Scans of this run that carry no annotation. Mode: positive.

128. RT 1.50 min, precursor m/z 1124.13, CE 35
TALL (> 20 %): [593.798, 604.113]

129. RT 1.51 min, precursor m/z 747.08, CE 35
TALL (> 20 %): [304.659]

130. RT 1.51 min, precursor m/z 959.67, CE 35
TALL (> 20 %): [480.616, 505.816]

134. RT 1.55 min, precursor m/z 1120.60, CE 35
TALL (> 20 %): [1038.747]

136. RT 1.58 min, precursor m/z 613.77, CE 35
TALL (> 20 %): [543.607]

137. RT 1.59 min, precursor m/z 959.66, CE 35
TALL (> 20 %): [415.635]

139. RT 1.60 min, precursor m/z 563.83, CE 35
TALL (> 20 %): [387.938]

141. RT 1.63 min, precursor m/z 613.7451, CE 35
TALL (> 20 %): [180.545, 282.266, 283.072, 468.860]

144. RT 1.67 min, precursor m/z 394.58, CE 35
TALL (> 20 %): [234.845, 343.083]

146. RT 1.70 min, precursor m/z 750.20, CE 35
TALL (> 20 %): [401.241, 557.187, 653.981, 702.860]

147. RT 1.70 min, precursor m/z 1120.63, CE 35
TALL (> 20 %): [956.373]

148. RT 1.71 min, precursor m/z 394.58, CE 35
TALL (> 20 %): [346.294]

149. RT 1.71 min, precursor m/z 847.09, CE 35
TALL (> 20 %): [732.432]

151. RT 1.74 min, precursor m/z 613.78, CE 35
TALL (> 20 %): [483.360]

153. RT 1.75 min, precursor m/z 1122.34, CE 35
TALL (> 20 %): [450.558, 631.932, 923.875]

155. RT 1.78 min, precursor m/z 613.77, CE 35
TALL (> 20 %): [397.451]

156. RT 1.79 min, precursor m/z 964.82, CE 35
TALL (> 20 %): [529.754]

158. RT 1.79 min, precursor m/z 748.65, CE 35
TALL (> 20 %): [672.300]

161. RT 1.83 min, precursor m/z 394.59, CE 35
TALL (> 20 %): [146.404, 158.199, 274.088]
MEDIUM (5–20 %): [314.435]

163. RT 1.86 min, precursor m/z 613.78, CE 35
TALL (> 20 %): [218.206]

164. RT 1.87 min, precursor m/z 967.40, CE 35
TALL (> 20 %): [446.218, 887.483]

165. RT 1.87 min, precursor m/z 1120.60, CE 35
TALL (> 20 %): [323.241, 807.530, 808.303]

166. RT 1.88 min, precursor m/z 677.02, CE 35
TALL (> 20 %): [255.288, 425.880]

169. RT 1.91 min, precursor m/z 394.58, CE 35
TALL (> 20 %): [102.767, 326.256]

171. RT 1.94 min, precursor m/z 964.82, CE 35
TALL (> 20 %): [559.221, 573.053]

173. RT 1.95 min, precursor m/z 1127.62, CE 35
TALL (> 20 %): [567.878]

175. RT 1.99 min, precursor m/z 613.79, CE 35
TALL (> 20 %): [269.393]

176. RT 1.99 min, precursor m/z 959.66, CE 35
TALL (> 20 %): [804.751]

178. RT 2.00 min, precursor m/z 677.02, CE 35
TALL (> 20 %): [474.934]

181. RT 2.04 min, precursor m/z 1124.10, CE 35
TALL (> 20 %): [438.388, 646.992, 914.350]

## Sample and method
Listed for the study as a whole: food metagenome, blank sample
Acquired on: LTQ-FT (Thermo Fisher Scientific)
Sample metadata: food: Cheese (Parmesan); organism: food metagenome
Data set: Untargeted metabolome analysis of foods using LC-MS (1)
